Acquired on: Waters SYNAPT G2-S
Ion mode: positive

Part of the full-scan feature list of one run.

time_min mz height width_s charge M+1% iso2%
3.09 654.175 2.6e4 4 1 37 -
3.09 449.102 2.1e4 4 1 24 -
3.09 118.065 1.1e4 4 - - -
3.13 273.076 8.2e3 4 - - -
3.15 297.144 4.3e4 4 1 14 2
3.15 319.126 2.4e4 4 1 15 -
3.18 243.102 5.6e4 4 1 15 -
3.18 436.159 4.4e4 4 1 18 -
3.18 383.112 4.3e4 4 1 20 4
3.18 441.115 2.6e4 4 1 20 4
3.18 308.104 1.4e4 4 - - -
3.18 419.133 1.3e4 4 1 23 -
3.18 123.044 1.1e4 4 - - -
3.18 457.085 8.8e3 4 1 23 -
3.23 372.238 1.9e4 5 - - -
3.23 278.136 1.5e4 5 1 14 -
3.23 238.144 8.1e3 5 1 15 -
3.29 507.112 8.6e3 4 1 26 -
3.36 239.139 1.5e4 4 1 14 -
3.48 342.054 8.3e3 5 - - -
3.50 216.138 6.3e4 5 1 14 -
3.50 150.091 2.2e4 5 1 11 -
3.50 201.115 1.2e4 5 1 12 -
3.50 218.079 9.1e3 5 - - -
3.55 245.095 3.8e4 5 1 11 -
3.58 519.112 7.6e4 4 1 24 5
3.58 271.060 1.6e4 5 1 15 -
3.58 175.148 1.4e4 4 1 15 -
3.58 409.182 1.3e4 4 1 20 4
3.74 303.131 1.6e4 4 1 12 2
3.75 270.170 1.1e5 5 1 13 2
3.75 252.159 7.2e4 5 - - -
3.75 292.152 4.8e4 5 1 12 -
3.75 293.136 3.7e4 5 1 15 -
3.75 177.128 1.9e4 5 1 13 -
3.75 235.133 1.1e4 5 1 16 -
3.75 135.117 7.8e3 5 1 11 -
3.82 234.149 1.2e4 5 1 12 -
4.07 397.183 2.2e4 5 1 17 -
4.07 195.138 1.4e4 5 1 13 -
4.51 255.065 3.9e4 4 1 16 -
4.89 374.253 7.8e3 6 1 20 -
5.35 251.162 1.0e5 4 1 13 -
5.41 860.042 1.0e4 9 - - -
5.44 259.096 3.2e4 4 - - -
5.48 271.060 7.9e3 4 - - -
5.50 298.201 1.6e4 4 - - -
5.53 374.253 3.7e4 5 1 19 -
5.53 705.380 2.9e4 5 1 39 11
5.73 244.154 8.2e3 5 - - -
5.78 398.253 2.1e4 4 - - -
5.83 410.180 9.8e4 3 - - -
5.83 982.491 3.7e4 5 - - -
5.83 1104.662 1.7e4 3 - - -
5.85 1166.269 1.1e5 3 - - -
5.85 1166.332 1.0e5 4 - - -
5.85 1036.740 9.2e4 4 - - -
5.85 1097.901 9.1e4 4 - - -
5.85 1036.684 8.0e4 5 1 9 12
5.85 1166.082 7.9e4 4 - - -
5.85 1036.629 6.5e4 4 3 112 -
5.85 1166.517 6.5e4 4 - - -
5.85 982.226 6.4e4 4 - - -
5.85 982.332 5.9e4 4 - - -
5.85 1037.018 5.8e4 4 1 16 20
5.85 982.174 5.6e4 4 - - -
5.85 982.280 5.4e4 4 - - -
5.85 1098.020 5.3e4 4 - - -
5.85 982.386 5.2e4 4 - - -
5.85 1036.572 4.9e4 4 3 164 -
5.85 1097.433 4.4e4 4 1 18 -
5.85 982.122 4.4e4 4 - - -
5.85 1165.956 3.9e4 4 2 194 -
5.85 1036.517 3.8e4 5 3 224 -
5.85 982.070 3.6e4 4 - - -
5.85 1166.645 3.3e4 5 - - -
5.85 1037.128 3.1e4 4 - - -
5.85 982.543 3.1e4 3 - - -
5.85 933.215 3.0e4 4 - - -
5.85 933.316 2.9e4 4 - - -
5.85 933.265 2.9e4 4 - - -
5.85 933.165 2.8e4 4 - - -
5.85 1036.461 2.7e4 4 - - -
5.85 933.366 2.6e4 5 - - -
5.85 933.115 2.6e4 5 - - -
5.85 1165.893 2.5e4 4 - - -
5.85 933.065 2.5e4 4 - - -
5.85 982.016 2.4e4 5 - - -
5.85 982.595 2.1e4 4 - - -
5.85 1165.830 1.8e4 4 - - -
5.85 933.465 1.6e4 4 - - -
5.85 1036.402 1.4e4 8 - - -
5.85 1098.255 1.4e4 7 1 48 -
5.85 888.776 1.1e4 5 - - -
5.85 982.703 8.7e3 12 - - -
5.85 933.516 8.4e3 4 - - -
5.87 1097.784 1.1e5 6 - - -
5.87 1097.959 6.3e4 4 1 13 19
5.87 1038.849 1.5e4 8 3 178 -
5.87 1168.832 1.4e4 9 - - -
5.87 1099.604 1.2e4 7 - - -
5.87 984.382 9.4e3 7 - - -
5.87 1098.307 8.7e3 8 - - -
5.88 1101.430 1.2e5 7 - - -
5.88 1101.489 1.2e5 8 - - -
5.88 1040.295 1.1e5 7 1 4 5
5.88 1101.548 1.1e5 8 - - -
5.88 1101.371 1.1e5 8 - - -
5.88 1170.207 1.1e5 8 - - -
5.88 1170.270 1.0e5 8 - - -
5.88 1101.313 1.0e5 7 1 8 6
5.88 1170.145 9.8e4 8 - - -
5.88 1040.240 9.7e4 7 - - -
5.88 1040.184 9.4e4 7 1 6 -
5.88 1170.332 9.1e4 9 - - -
5.88 1101.254 9.0e4 7 - - -
5.88 1170.082 8.8e4 8 - - -
5.88 985.543 7.5e4 7 - - -
5.88 1101.195 6.6e4 8 1 17 -
5.88 985.490 5.7e4 7 - - -
5.88 985.437 5.6e4 7 - - -
5.88 1101.136 4.6e4 8 - - -
5.88 985.384 4.3e4 7 - - -
5.88 936.365 4.2e4 7 - - -
5.88 936.315 3.6e4 8 - - -
5.88 936.265 3.2e4 7 - - -
5.88 985.331 2.7e4 7 - - -
5.88 985.278 2.1e4 7 1 32 -
5.88 1100.132 1.7e4 8 - - -
5.88 891.730 1.6e4 5 - - -
5.88 984.541 1.5e4 8 - - -
5.88 891.775 1.3e4 6 - - -
5.88 891.919 1.3e4 8 - - -
5.88 891.634 1.0e4 7 3 141 -
5.88 984.438 1.0e4 6 - - -
5.88 1168.394 8.7e3 8 - - -
5.88 984.119 8.6e3 4 - - -
5.90 1101.607 9.4e4 9 - - -
5.90 985.648 7.4e4 8 - - -
5.90 1040.518 7.4e4 9 1 8 -
5.90 985.595 7.4e4 8 - - -
5.90 985.700 6.9e4 8 - - -
5.90 1100.546 6.6e4 8 - - -
5.90 1100.664 6.4e4 9 - - -
5.90 1039.460 6.1e4 8 - - -
5.90 1039.405 5.9e4 8 - - -
5.90 1169.392 5.8e4 8 2 73 -
5.90 985.754 5.5e4 8 - - -
5.90 1169.205 5.5e4 9 - - -
5.90 985.806 5.1e4 8 - - -
5.90 1039.349 5.1e4 8 - - -
5.90 1039.294 4.2e4 8 3 118 -
5.90 984.752 4.1e4 8 - - -
5.90 936.415 4.0e4 7 - - -
5.90 1169.081 3.9e4 8 2 90 -
5.90 984.856 3.7e4 8 - - -
5.90 936.465 3.6e4 8 - - -
5.90 984.909 3.5e4 8 - - -
5.90 1101.076 3.5e4 8 1 57 -
5.90 936.515 3.5e4 8 - - -
5.90 1100.310 3.4e4 8 - - -
5.90 1169.830 3.1e4 8 - - -
5.90 1169.017 2.9e4 8 2 160 -
5.90 1101.017 2.8e4 9 1 87 -
5.90 1100.958 2.8e4 8 - - -
5.90 984.646 2.8e4 8 - - -
5.90 1100.253 2.7e4 8 - - -
5.90 984.593 2.3e4 7 - - -
5.90 935.713 2.3e4 7 2 110 -
5.90 1168.955 2.2e4 9 - - -
5.90 1168.893 2.1e4 8 - - -
5.90 985.121 2.1e4 7 - - -
5.90 935.663 2.0e4 8 2 99 -
5.90 935.565 1.9e4 8 2 83 -
5.90 985.172 1.8e4 6 1 62 -
5.90 985.224 1.7e4 8 1 51 -
5.90 891.872 1.7e4 6 - - -
5.90 891.825 1.5e4 6 - - -
5.90 935.412 1.2e4 7 2 71 -
5.90 1038.737 1.0e4 4 3 146 -
5.90 892.015 1.0e4 6 - - -
5.90 1047.631 8.7e3 7 - - -
5.90 1099.373 8.6e3 4 - - -
5.90 1038.977 8.6e3 7 - - -
5.90 891.059 8.0e3 8 - - -
5.90 1038.790 7.8e3 9 3 204 -
5.92 1101.666 9.1e4 9 - - -
5.92 1101.725 7.7e4 9 - - -
5.92 1040.574 6.8e4 8 - - -
5.92 1101.783 6.7e4 9 - - -
5.92 1100.488 6.3e4 8 - - -
5.92 1169.329 6.0e4 8 - - -
5.92 1100.604 5.9e4 8 - - -
5.92 1101.842 5.8e4 8 - - -
5.92 1100.722 5.8e4 7 - - -
5.92 1040.628 5.6e4 9 - - -
5.92 1100.428 5.5e4 8 - - -
5.92 1169.268 5.5e4 8 - - -
5.92 1169.455 5.2e4 7 2 111 -
5.92 1100.781 5.1e4 7 - - -
5.92 1169.142 4.8e4 8 - - -
5.92 1039.682 4.4e4 7 3 102 -
5.92 985.911 4.4e4 8 - - -
5.92 985.859 4.3e4 9 - - -
5.92 1100.841 4.1e4 8 - - -
5.92 984.804 4.0e4 8 - - -
5.92 1101.959 3.6e4 8 - - -
5.92 1100.900 3.5e4 8 - - -
5.92 984.961 3.3e4 7 1 93 -
5.92 1039.738 3.3e4 9 3 179 -
5.92 1039.238 3.1e4 8 3 168 -
5.92 1039.794 3.1e4 7 3 255 -
5.92 984.698 3.1e4 8 - - -
5.92 985.014 2.9e4 7 1 87 -
5.92 985.067 2.5e4 7 1 86 -
5.92 1169.706 2.4e4 9 - - -
5.92 1169.769 2.3e4 9 - - -
5.92 935.614 2.0e4 7 2 81 -
5.92 935.763 1.7e4 7 1 89 -
5.92 935.512 1.6e4 9 2 61 -
5.92 935.464 1.2e4 9 2 79 -
5.92 1040.962 1.1e4 5 - - -
5.92 892.064 1.0e4 7 - - -
5.92 1038.346 9.8e3 6 3 98 -
5.92 891.111 9.6e3 7 - - -
5.92 1038.626 9.0e3 7 2 176 -
5.92 935.364 8.3e3 10 2 147 -
5.92 1107.374 7.7e3 8 - - -
5.95 1170.580 6.2e4 12 - - -
5.95 1170.645 5.3e4 8 - - -
5.95 1101.901 4.3e4 8 - - -
5.95 1170.706 3.8e4 8 - - -
5.95 1170.769 3.2e4 9 1 17 -
5.95 1040.850 2.2e4 8 - - -
5.95 1040.907 2.0e4 9 - - -
5.95 936.716 1.9e4 8 - - -
5.95 1100.144 9.9e3 7 - - -
5.95 936.817 9.8e3 6 - - -
5.95 936.866 9.5e3 7 - - -
5.95 1171.082 8.4e3 10 - - -
6.03 1036.902 4.0e4 6 - - -
6.03 1166.830 3.8e4 4 - - -
6.03 1036.515 2.9e4 8 - - -
6.03 1098.139 2.8e4 4 - - -
6.03 1103.540 2.6e4 7 - - -
6.05 1181.959 6.4e4 5 - - -
6.05 1169.637 5.3e4 5 - - -
6.05 986.126 4.4e4 5 - - -
6.05 1166.385 4.3e4 7 - - -
6.05 1037.219 4.0e4 4 - - -
6.05 1112.488 3.6e4 5 - - -
6.05 1101.001 3.1e4 9 - - -
6.05 1108.485 2.3e4 3 - - -
6.05 1167.498 2.3e4 4 - - -
6.05 1099.535 1.7e4 8 - - -
6.05 1108.199 1.3e4 5 - - -
6.05 1171.144 1.2e4 10 - - -
6.07 1181.644 5.9e4 5 - - -
6.07 1050.526 4.6e4 5 - - -
6.07 1097.548 3.6e4 6 - - -
6.07 1113.251 1.6e4 8 - - -
6.07 1050.068 1.6e4 4 3 160 -
6.07 1181.262 1.5e4 7 - - -
6.08 1050.462 5.7e4 7 - - -
6.08 1170.124 4.8e4 7 - - -
6.08 1181.898 4.8e4 10 - - -
6.08 1191.968 3.4e4 5 - - -
6.08 1112.550 3.0e4 15 - - -
6.08 1182.025 2.9e4 9 - - -
6.08 1037.070 1.7e4 5 - - -
6.10 1112.071 4.6e4 4 - - -
6.10 936.510 3.3e4 8 - - -
6.10 1171.017 1.5e4 9 - - -
6.10 995.332 1.4e4 10 - - -
6.10 1048.081 9.4e3 12 - - -
6.12 1039.619 7.5e4 9 - - -
6.12 1111.195 4.0e4 4 1 95 -
6.12 1112.438 3.1e4 10 - - -
6.12 1165.825 2.6e4 8 - - -
6.12 1166.453 1.3e4 10 - - -
6.14 1176.531 2.4e4 10 - - -
6.14 1112.843 1.8e4 6 - - -
6.15 1111.089 1.9e4 6 - - -
6.15 1178.770 1.8e4 6 - - -
6.17 985.747 8.8e3 7 - - -
6.19 1168.877 2.3e4 14 - - -
6.22 1170.257 3.1e4 5 - - -
6.23 1050.739 3.7e4 5 - - -
6.23 1036.618 2.2e4 8 - - -
6.23 1133.557 2.0e4 7 - - -
6.23 1166.082 1.8e4 5 - - -
6.25 1177.838 1.4e4 11 - - -
6.27 1040.525 2.1e4 5 - - -
6.28 218.154 2.2e4 3 - - -
6.28 986.016 1.6e4 6 - - -
6.28 985.595 9.1e3 4 - - -
6.28 982.116 7.8e3 5 - - -
6.30 1181.775 2.5e4 4 - - -
6.30 1170.782 1.7e4 6 - - -
6.30 1040.397 1.5e4 7 - - -
6.30 1039.683 8.1e3 8 2 143 -
6.32 1112.315 2.4e4 4 - - -
6.32 1101.316 2.0e4 5 - - -
6.32 1097.599 1.6e4 4 - - -
6.32 1039.455 1.3e4 8 - - -
6.32 1101.245 1.0e4 6 - - -
6.34 995.391 2.0e4 9 - - -
6.34 1036.795 1.6e4 5 - - -
6.34 1101.189 8.2e3 5 - - -
6.35 1036.730 1.4e4 4 - - -
6.35 984.689 1.2e4 4 - - -
6.37 1170.201 3.2e4 4 - - -
6.37 1170.024 1.8e4 4 - - -
6.37 1169.097 1.6e4 5 - - -
6.37 1166.386 7.6e3 6 - - -
6.40 1101.427 1.5e4 7 - - -
6.40 1166.263 1.0e4 6 - - -
6.40 1181.712 1.0e4 6 - - -
6.40 1097.832 9.5e3 5 - - -
6.40 1100.363 8.9e3 9 - - -
6.40 1170.641 8.9e3 8 - - -
6.40 1181.959 7.7e3 6 - - -
6.42 1039.501 3.6e4 4 - - -
6.42 1112.189 1.5e4 5 - - -
6.42 1040.353 1.4e4 4 - - -
6.44 985.651 2.9e4 6 - - -
6.44 1169.273 2.3e4 6 - - -
6.44 1101.535 2.2e4 6 - - -
6.44 1166.134 1.7e4 4 - - -
6.44 1097.600 1.4e4 6 - - -
6.44 1169.459 1.3e4 9 - - -
6.44 985.594 1.1e4 5 - - -
6.44 1097.959 1.1e4 8 - - -
6.44 985.800 8.9e3 5 - - -
6.44 1100.428 8.1e3 6 - - -
6.44 1097.785 7.8e3 10 - - -
6.50 1170.330 2.5e4 5 - - -
6.50 1100.477 1.8e4 7 1 40 -
6.50 1170.843 1.4e4 7 - - -
6.50 1170.454 1.2e4 5 - - -
6.50 1101.899 9.2e3 6 - - -
6.50 1181.585 8.8e3 6 - - -
6.50 1170.074 8.8e3 5 - - -
6.50 1101.776 7.7e3 10 - - -
6.50 1169.888 7.6e3 5 - - -
6.54 1097.837 9.3e3 6 - - -
6.54 1097.898 7.6e3 4 - - -
6.57 1170.635 2.4e4 5 - - -
6.57 1169.566 2.2e4 6 - - -
6.57 1181.771 1.9e4 6 - - -
6.57 1170.264 1.4e4 4 - - -
6.57 1169.385 1.3e4 4 - - -
6.57 1166.263 1.3e4 10 - - -
6.57 1181.642 9.7e3 5 - - -
6.57 1169.195 7.8e3 6 - - -
6.59 1112.261 1.1e4 4 - - -
6.59 1050.465 9.1e3 6 - - -
6.59 1036.735 7.6e3 6 - - -
6.60 1170.510 1.0e4 5 - - -
6.60 1166.196 9.6e3 5 - - -
6.60 1181.706 8.6e3 5 - - -
6.67 1040.406 7.8e3 6 - - -
6.71 553.293 1.2e4 5 - - -
6.75 1039.454 1.3e4 7 - - -
6.75 1039.624 1.1e4 6 2 66 -
6.75 1170.266 1.0e4 8 - - -
6.75 1036.627 9.8e3 8 - - -
6.75 1169.263 8.3e3 5 - - -
6.84 943.527 5.2e4 3 - - -
6.94 346.168 9.8e3 6 1 20 -
7.19 376.259 8.1e3 3 1 27 -
7.29 230.248 2.4e4 4 1 15 -
7.41 437.193 9.5e3 3 - - -
7.56 337.105 2.5e4 4 1 18 -
7.65 354.285 1.5e4 3 1 18 4
7.77 304.300 3.5e4 4 1 22 -
7.78 258.279 1.8e4 5 1 15 -
7.93 478.292 1.4e4 6 - - -
7.95 520.339 2.1e5 5 - - -
8.00 332.331 4.1e4 3 - - -
8.07 332.331 1.3e5 5 1 21 -
8.11 365.136 1.5e4 6 1 25 4
8.17 421.233 2.6e4 3 1 18 -
8.17 399.250 2.4e4 3 - - -
8.17 437.207 8.1e3 3 - - -
8.18 489.209 1.4e4 3 1 24 -
8.18 505.183 1.0e4 3 - - -
8.20 332.331 4.9e5 3 1 21 2
8.20 496.339 9.6e4 3 1 23 -
8.20 335.125 1.7e4 4 - - -
8.20 351.099 1.3e4 5 - - -
8.20 644.457 1.1e4 10 1 38 10
8.20 240.269 8.1e3 3 - - -
8.20 688.483 8.0e3 8 1 39 11
8.22 402.358 2.1e4 3 1 21 -
8.22 517.334 1.4e4 4 1 29 -
8.22 600.431 1.1e4 10 1 30 6
8.22 556.405 9.4e3 9 1 26 8
8.22 495.352 8.4e3 4 - - -
8.29 284.331 6.2e4 4 1 18 -
